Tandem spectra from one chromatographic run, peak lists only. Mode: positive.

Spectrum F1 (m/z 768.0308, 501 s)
102.091	5
104.956	1
612.415	1
685.438	100
686.441	41
687.443	11
688.450	2
753.270	1
753.519	1
753.771	1
768.031	23

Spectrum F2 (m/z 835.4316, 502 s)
104.956	1
173.053	2
175.009	2
176.039	2
176.986	1
355.060	2
685.437	100
686.441	51
687.445	12
688.446	1
703.447	2
767.766	1
793.290	1
811.058	4
811.310	5
811.560	5
811.812	3
812.064	2
815.318	1
815.823	1

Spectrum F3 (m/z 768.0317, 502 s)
102.091	5
685.439	100
686.442	40
687.447	11
688.453	1
703.449	1
753.267	1
753.521	2
768.031	16

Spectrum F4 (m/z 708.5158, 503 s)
106.930	3
383.139	2
439.198	12
440.201	7
495.264	100
496.268	35
497.269	10
551.328	92
552.331	38
553.339	11
607.390	82
608.392	41
609.399	8
663.454	52
664.458	24
665.465	8
706.821	4

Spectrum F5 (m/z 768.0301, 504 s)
102.091	5
104.956	2
685.437	100
686.441	42
687.443	11
688.452	1
703.445	1
768.031	18

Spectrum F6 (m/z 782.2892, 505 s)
116.108	34
118.091	5
122.062	8
124.053	10
409.257	7
513.005	4
551.318	5
583.387	4
607.386	6
612.399	4
641.440	4
663.447	7
746.918	5
767.529	23
767.777	33
768.027	26
768.279	18
768.529	8
768.786	4
778.528	21
778.789	45
779.037	55
779.211	6
779.284	32
779.534	22
779.790	8
780.210	13
782.287	100

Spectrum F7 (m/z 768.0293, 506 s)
102.091	4
104.956	1
685.436	100
686.440	42
687.442	10
688.444	2
703.440	2
753.763	1
768.029	19

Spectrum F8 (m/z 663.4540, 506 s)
104.955	2
186.972	4
254.964	3
327.063	2
363.144	3
383.133	10
384.134	3
439.197	33
440.196	10
495.261	100
496.266	27
497.260	5
551.326	56
552.329	21
553.334	6
607.390	24
608.393	11
661.362	3
663.456	5

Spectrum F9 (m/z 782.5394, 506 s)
116.109	13
122.064	4
124.054	8
438.286	4
495.261	3
513.006	6
607.391	5
663.452	6
670.450	5
699.982	5
753.014	4
767.528	20
767.775	44
768.028	31
768.280	26
768.530	13
778.532	8
778.783	35
778.894	4
779.034	42
779.206	10
779.287	42
779.532	25
779.796	5
780.057	4
780.218	7
780.312	4
782.539	100

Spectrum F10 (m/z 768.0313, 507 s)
102.091	6
104.955	1
685.438	100
686.442	39
687.446	11
688.448	2
703.448	2
753.021	1
753.265	1
768.031	23

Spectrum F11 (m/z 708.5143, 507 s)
186.965	2
383.137	3
439.198	22
440.204	3
495.264	100
496.266	28
497.277	3
551.328	91
552.331	39
553.332	5
607.393	70
608.392	29
609.394	13
663.457	43
664.455	24
665.464	4
706.143	3
706.385	3
706.471	2

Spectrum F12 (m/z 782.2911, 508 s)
116.109	24
122.064	4
124.053	8
435.275	3
467.299	3
493.656	3
525.344	4
554.367	5
607.390	6
641.438	4
663.451	8
767.527	26
767.780	33
768.031	36
768.283	12
768.532	8
778.535	24
778.784	48
779.033	39
779.198	7
779.289	34
779.537	22
779.726	4
779.794	5
780.047	4
780.210	8
780.526	4
782.291	100

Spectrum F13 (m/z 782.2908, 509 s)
116.110	17
124.054	7
409.260	4
415.931	4
466.307	3
493.316	3
493.652	3
496.325	3
512.672	3
551.329	3
699.487	3
767.529	18
767.778	37
768.028	35
768.281	24
768.532	10
768.787	4
778.533	19
778.790	52
779.038	56
779.210	7
779.286	32
779.536	26
779.786	8
779.926	4
780.048	4
780.210	4
782.291	100

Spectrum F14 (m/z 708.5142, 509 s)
104.956	5
172.957	3
186.969	5
383.131	4
439.196	23
440.198	8
495.263	100
496.265	21
497.272	7
551.329	90
552.328	41
553.337	5
607.390	84
608.398	34
609.395	9
663.457	43
664.459	29
665.462	4
706.470	4

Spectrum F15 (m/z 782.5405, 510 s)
105.034	4
116.109	9
118.089	4
409.258	4
467.302	5
473.972	4
474.305	5
583.397	4
641.928	4
670.456	4
699.480	4
757.516	4
767.525	25
767.779	55
768.031	32
768.282	22
768.529	17
768.784	5
778.524	6
778.786	38
779.035	46
779.203	4
779.286	54
779.536	24
779.722	6
779.795	6
780.118	4
782.539	100

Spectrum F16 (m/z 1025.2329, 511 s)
136.970	3
210.997	3
285.022	3
359.046	3
433.070	8
434.066	5
435.068	2
467.096	29
468.095	11
469.094	9
470.094	2
507.089	23
508.090	13
509.091	5
541.118	100
542.118	51
543.115	36
544.118	11
545.111	2
581.111	10
582.112	4
583.108	2
615.139	30
616.141	17
617.138	12
618.136	4
689.158	6
690.164	3

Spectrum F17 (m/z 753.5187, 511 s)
88.073	13
268.980	3
357.890	3
380.233	2
435.287	5
438.280	3
512.998	3
519.258	4
554.361	2
554.871	3
555.370	2
583.894	3
641.936	3
685.437	100
686.440	50
687.444	12
688.452	4
699.472	2
703.444	4
706.492	2
753.518	26

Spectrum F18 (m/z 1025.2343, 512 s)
285.023	2
359.047	3
433.070	9
434.069	3
435.066	3
467.097	31
468.098	10
469.095	9
470.092	3
507.090	26
508.092	8
509.090	7
510.091	2
541.118	100
542.120	55
543.116	37
544.117	12
545.115	3
581.111	9
582.109	4
583.109	3
615.138	28
616.139	19
617.141	12
618.138	4
689.160	4
690.159	4
691.155	3

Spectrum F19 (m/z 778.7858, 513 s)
116.110	24
254.967	9
416.267	8
435.276	16
454.961	8
467.300	12
496.317	10
496.827	11
513.007	12
525.347	16
532.018	8
551.701	8
583.389	16
583.891	10
612.409	8
641.427	9
670.471	7
728.508	9
757.518	8
758.021	7
759.513	8
764.522	7
767.526	26
767.781	23
776.521	8
776.718	9
777.112	9
778.787	100

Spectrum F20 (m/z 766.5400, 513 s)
102.091	14
380.235	3
409.256	5
415.934	3
435.273	4
438.278	3
438.781	3
467.309	3
493.325	4
513.007	3
525.349	4
532.017	3
554.373	4
583.387	4
641.945	3
685.437	100
686.440	46
687.447	9
699.979	4
728.503	3
746.717	3
750.306	4
753.009	3
753.277	5
753.516	3
757.528	3
764.117	4
764.521	4

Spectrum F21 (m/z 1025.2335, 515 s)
136.968	2
210.998	3
359.047	3
433.068	11
434.071	4
435.066	2
467.096	25
468.096	10
469.096	9
470.095	3
507.092	23
508.089	9
509.091	7
541.118	100
542.118	54
543.116	31
544.117	12
545.122	3
581.112	7
582.110	5
583.110	3
615.141	26
616.140	16
617.137	13
618.142	6
689.158	5
690.156	4
691.160	2

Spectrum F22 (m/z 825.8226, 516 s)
686.442	5
767.527	6
767.775	9
768.033	11
768.276	8
778.529	6
778.783	11
779.038	10
779.282	6
782.038	14
782.294	27
782.541	26
782.790	22
783.050	12
783.288	5
805.053	5
811.063	23
811.315	46
811.565	44
811.809	22
812.064	9
822.063	8
822.316	15
822.565	27
822.820	14
823.068	5
823.557	6
825.823	100

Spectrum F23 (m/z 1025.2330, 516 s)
210.998	2
285.023	2
359.044	4
360.048	2
433.065	7
434.071	3
435.070	5
467.096	25
468.097	12
469.094	6
470.102	4
507.093	21
508.091	7
509.089	5
541.118	100
542.119	50
543.117	31
544.116	10
545.118	3
581.111	9
582.110	4
583.111	3
615.141	24
616.139	14
617.135	11
618.140	6
689.152	3
690.152	4

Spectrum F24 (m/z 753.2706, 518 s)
88.073	14
89.077	4
186.971	4
254.964	7
268.983	8
342.205	6
416.260	4
429.275	5
435.270	4
467.315	5
493.321	6
496.333	5
519.258	5
583.388	4
584.057	4
612.430	4
685.439	100
686.441	74
687.442	17
729.012	4
735.301	5
750.112	5
750.412	5
750.510	6
750.898	5
751.120	5
753.269	51

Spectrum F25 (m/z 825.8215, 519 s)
435.281	4
686.442	4
767.525	6
767.780	14
768.024	16
768.285	7
768.529	5
778.785	9
779.037	9
779.285	6
779.534	5
782.041	14
782.289	21
782.539	24
782.792	17
783.038	6
811.058	20
811.312	28
811.563	32
811.812	24
812.070	8
812.310	6
822.066	9
822.322	14
822.571	16
822.818	14
823.064	6
825.820	100

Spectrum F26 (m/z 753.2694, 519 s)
88.074	7
104.956	4
184.862	3
268.984	8
435.277	4
454.961	3
467.300	4
496.333	3
519.251	4
532.024	5
571.042	5
607.396	3
612.410	3
641.436	4
685.439	100
686.439	62
687.439	13
699.471	4
750.305	5
750.512	3
753.271	37

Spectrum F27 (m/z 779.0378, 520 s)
116.108	16
117.057	8
172.951	7
186.096	8
380.235	10
435.274	20
438.280	10
493.319	7
496.827	8
551.697	8
554.371	9
612.416	8
612.911	8
641.436	8
641.939	10
671.463	9
699.472	9
767.528	36
767.773	21
767.913	9
768.027	21
768.282	8
775.773	7
776.530	8
776.929	20
777.112	12
777.326	11
779.034	100

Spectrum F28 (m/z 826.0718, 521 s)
415.932	5
435.283	4
473.970	5
493.323	4
767.523	5
767.783	9
768.029	10
768.283	9
768.534	5
778.781	8
779.037	6
782.036	13
782.289	23
782.543	20
782.797	17
783.043	9
811.062	18
811.310	32
811.558	28
811.810	19
812.059	12
812.314	5
822.311	8
822.572	13
822.819	15
823.064	4
823.340	4
826.071	100

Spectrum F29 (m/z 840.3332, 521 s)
467.300	6
512.669	6
686.439	11
687.450	6
767.779	6
782.046	6
782.541	9
793.048	7
793.552	12
796.795	11
797.041	7
804.552	6
811.306	8
811.557	7
822.565	8
825.566	12
825.821	25
826.072	23
826.325	18
826.578	11
836.578	14
836.825	25
837.079	30
837.326	35
837.580	25
837.832	16
838.074	7
840.331	100

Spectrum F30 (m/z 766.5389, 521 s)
102.092	8
380.240	6
389.236	5
409.258	8
435.282	8
438.280	6
447.283	4
455.297	4
467.302	6
473.976	5
496.825	7
512.668	6
525.349	5
554.369	4
583.392	9
583.900	4
641.433	5
641.935	5
670.452	6
670.966	4
685.436	100
686.440	45
687.447	7
699.481	5
728.490	4
735.101	4
753.517	5
764.517	9

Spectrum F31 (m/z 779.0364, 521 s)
116.108	14
409.258	13
409.754	8
415.933	7
435.281	12
438.277	11
454.961	8
496.326	12
513.004	7
525.340	9
532.022	11
554.365	8
554.868	9
559.514	8
583.884	8
612.912	9
641.436	12
670.961	8
767.528	23
767.779	27
768.024	17
768.520	9
776.526	15
776.729	22
776.928	14
777.108	11
777.314	10
779.037	100

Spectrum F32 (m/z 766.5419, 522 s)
102.091	12
247.813	5
380.236	7
409.256	9
435.281	6
438.276	5
467.301	7
467.809	5
473.971	9
493.993	5
496.322	8
525.846	6
532.354	5
554.368	5
583.394	5
583.894	6
612.408	7
641.435	5
670.460	5
685.438	100
686.441	46
687.442	10
699.479	6
699.984	9
737.508	5
753.264	6
753.516	11
764.525	5

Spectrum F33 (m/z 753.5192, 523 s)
88.073	17
96.008	5
104.955	6
176.040	6
186.969	5
254.969	6
268.977	3
435.281	5
467.307	7
519.259	4
583.887	4
641.435	4
670.453	4
670.962	4
685.436	100
686.440	59
687.445	12
688.457	5
706.488	4
734.907	9
750.510	4
750.708	7
750.909	8
751.511	5
753.517	49

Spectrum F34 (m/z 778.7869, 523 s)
104.955	7
116.110	14
409.262	14
415.931	8
435.278	10
467.301	7
473.970	9
493.653	10
496.328	8
508.001	8
525.344	9
525.846	9
551.707	8
554.875	8
641.432	8
670.473	7
699.974	7
728.507	8
728.986	7
767.524	20
767.781	25
768.278	7
775.024	13
776.532	7
776.726	9
776.926	12
777.130	11
778.787	100

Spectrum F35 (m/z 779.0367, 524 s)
104.956	9
116.109	14
186.972	15
409.255	19
415.933	14
435.277	12
438.281	11
467.299	15
473.973	9
474.311	14
493.323	10
496.332	15
513.008	11
525.346	11
554.367	10
583.384	9
641.427	14
699.473	12
743.919	9
767.528	20
767.776	44
768.026	20
768.284	18
776.332	9
776.720	17
776.922	11
777.321	13
779.037	100

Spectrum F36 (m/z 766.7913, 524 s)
102.092	11
186.099	7
380.238	7
396.920	8
409.255	13
416.269	7
435.278	6
438.786	7
454.962	8
496.830	8
525.350	7
554.373	6
583.400	8
612.419	10
612.921	7
641.435	8
641.931	6
670.459	12
670.961	7
685.440	100
686.441	57
687.449	8
699.476	6
728.996	7
737.507	6
753.020	6
757.519	6
764.523	6

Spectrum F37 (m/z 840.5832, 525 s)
409.256	6
571.050	5
687.444	6
767.530	7
782.286	5
782.543	8
782.799	7
783.043	8
793.548	6
796.548	8
796.800	8
811.305	10
811.554	7
822.818	5
825.570	11
825.821	26
826.072	24
826.322	18
826.567	13
826.814	5
836.575	8
836.827	34
837.076	38
837.326	24
837.576	22
837.829	14
838.084	6
840.582	100

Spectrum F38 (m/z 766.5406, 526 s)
102.092	8
351.216	6
371.230	5
409.259	7
409.760	5
438.281	7
467.305	5
473.979	5
474.306	6
493.322	7
496.322	5
496.834	5
512.672	7
525.343	8
532.019	6
554.366	6
583.387	13
612.411	6
641.430	7
641.932	6
670.954	5
685.435	100
686.440	47
687.441	15
728.496	5
729.495	8
735.110	5
753.767	6

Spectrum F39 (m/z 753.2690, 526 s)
88.072	15
176.037	4
215.125	5
228.960	4
268.981	8
380.737	5
409.259	6
438.273	5
496.329	7
496.835	5
525.852	8
554.374	5
612.420	6
685.439	100
686.438	51
687.449	10
738.898	4
750.117	12
750.507	9
751.095	5
753.271	40

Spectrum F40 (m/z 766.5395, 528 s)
102.092	17
186.972	6
389.238	7
409.262	9
415.930	7
416.262	7
438.279	9
454.962	9
493.657	6
496.323	9
519.259	7
525.346	8
551.368	8
554.370	17
554.870	8
583.391	7
612.407	8
642.432	6
670.456	10
670.953	6
685.435	100
686.441	37
687.444	10
699.981	7
753.510	6
758.012	6
764.320	9
764.531	7

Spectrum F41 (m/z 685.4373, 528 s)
149.016	1
167.029	1
221.063	1
225.022	2
227.020	1
239.076	2
281.032	1
284.993	1
299.047	1
341.004	1
355.059	2
356.058	1
357.054	1
359.018	5
360.019	1
361.016	1
418.987	1
429.081	2
430.080	1
431.078	1
685.437	100

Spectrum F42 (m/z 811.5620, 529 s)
473.977	3
493.324	3
493.658	4
512.672	3
532.020	3
551.369	3
583.395	3
612.411	3
612.915	3
699.480	3
767.528	19
767.779	42
768.031	36
768.120	3
768.281	21
768.531	7
768.779	5
782.290	3
793.045	5
793.297	5
793.542	5
797.048	3
797.319	3
807.807	4
808.059	5
808.307	7
808.549	5
811.562	100

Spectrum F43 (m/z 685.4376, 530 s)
73.006	1
149.014	1
167.028	1
221.062	1
225.022	1
239.076	2
284.993	1
299.047	2
341.006	1
355.059	3
356.060	1
357.060	1
359.018	5
360.018	2
361.016	1
429.080	2
430.083	1
431.075	1
519.257	1
685.437	100

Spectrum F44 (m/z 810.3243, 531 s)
380.235	9
474.309	8
512.671	7
513.341	7
532.346	7
612.414	10
699.469	10
728.500	7
757.514	7
758.023	11
767.525	59
767.779	100
768.030	87
768.282	68
768.531	29
768.779	10
786.533	7
789.794	8
793.042	11
793.545	16
793.800	7
796.550	8
797.297	7
807.558	16
807.803	34
808.063	26
808.316	13
808.556	25

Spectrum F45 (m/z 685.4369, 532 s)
147.034	1
149.015	1
167.028	1
221.061	1
225.022	1
239.075	2
284.994	1
299.044	1
341.005	1
355.059	2
359.017	4
360.017	1
361.014	1
429.081	2
430.080	1
431.080	1
685.436	100

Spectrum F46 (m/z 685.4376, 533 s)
149.015	1
167.028	1
225.022	1
239.077	1
299.047	1
341.004	1
355.057	1
359.017	2
360.016	1
361.014	1
429.079	1
519.256	1
685.437	100

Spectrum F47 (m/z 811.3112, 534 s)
380.234	3
409.254	4
415.928	3
454.960	3
467.304	3
496.332	3
532.353	4
641.443	3
699.481	3
757.512	3
767.526	24
767.778	37
768.029	29
768.279	21
768.532	13
768.780	5
793.050	3
793.297	5
793.543	4
796.797	5
797.048	3
797.305	3
807.552	6
807.809	5
808.058	9
808.313	5
808.553	8
811.311	100

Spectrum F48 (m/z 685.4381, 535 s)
359.015	1
685.438	100

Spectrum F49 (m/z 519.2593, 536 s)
104.956	7
123.085	12
124.087	2
176.990	4
186.973	3
380.341	2
381.352	2
444.380	11
446.390	8
447.405	2
517.374	4
517.469	11
519.257	100

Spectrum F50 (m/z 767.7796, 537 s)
102.091	2
380.240	2
409.258	2
409.759	1
435.274	2
438.280	3
454.961	1
467.303	1
473.975	4
474.309	2
487.325	1
493.326	1
525.345	2
525.850	2
554.373	3
583.389	2
612.413	2
612.908	2
641.426	2
641.938	2
670.465	2
685.436	20
686.441	9
687.449	2
699.481	2
737.516	1
753.269	2
767.779	100

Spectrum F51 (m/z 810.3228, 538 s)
409.255	11
415.930	6
435.279	8
438.279	10
473.970	8
493.324	6
512.668	8
554.372	6
554.866	7
583.386	9
670.461	9
767.528	50
767.780	100
768.030	90
768.282	48
768.533	33
768.787	18
778.794	7
782.527	6
793.299	9
793.547	11
793.812	8
796.565	7
807.554	15
807.812	23
808.058	27
808.313	13
808.559	15

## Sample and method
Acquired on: impact HD
Study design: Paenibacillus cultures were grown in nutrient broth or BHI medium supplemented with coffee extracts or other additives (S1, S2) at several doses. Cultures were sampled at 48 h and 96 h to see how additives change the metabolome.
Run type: blank
Study: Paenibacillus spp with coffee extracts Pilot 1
